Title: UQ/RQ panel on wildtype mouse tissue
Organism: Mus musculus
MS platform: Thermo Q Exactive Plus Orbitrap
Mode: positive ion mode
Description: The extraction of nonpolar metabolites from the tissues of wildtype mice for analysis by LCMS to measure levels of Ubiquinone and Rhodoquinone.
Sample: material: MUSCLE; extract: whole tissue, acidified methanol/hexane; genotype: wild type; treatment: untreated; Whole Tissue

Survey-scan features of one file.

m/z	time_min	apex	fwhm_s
804.605	6.75	2.2e4	18
701.411	6.76	5.4e4	4
963.719	6.76	4.8e4	25
817.610	6.76	2.9e4	41
831.638	6.76	2.3e4	10
743.416	6.76	2.1e4	6
847.633	6.77	3.0e4	9
940.254	6.77	2.4e4	8
633.434	6.77	2.1e4	18
677.465	6.79	5.3e4	7
953.720	6.79	5.1e4	18
855.626	6.79	4.5e4	9
820.600	6.79	3.5e4	34
731.419	6.79	3.4e4	4
635.423	6.79	2.9e4	22
687.518	6.79	2.7e4	16
798.654	6.79	2.6e4	10
979.690	6.79	2.5e4	22
857.646	6.80	4.9e4	9
903.811	6.80	2.8e4	3
930.682	6.80	2.3e4	6
687.382	6.81	4.2e4	6
629.480	6.81	4.1e4	91
671.471	6.81	3.2e4	17
691.486	6.81	2.3e4	12
927.249	6.81	2.2e4	11
652.446	6.82	3.0e4	18
989.721	6.82	2.0e4	19
651.444	6.83	3.4e4	25
683.447	6.84	2.9e4	12
755.567	6.84	2.8e4	16
815.639	6.84	2.6e4	7
666.456	6.84	2.2e4	5
970.720	6.84	2.1e4	12
926.699	6.85	4.5e4	8
622.443	6.85	2.1e4	6
854.170	6.86	2.5e4	10
751.506	6.86	2.2e4	7
701.398	6.87	5.2e4	6
793.549	6.87	2.6e4	6
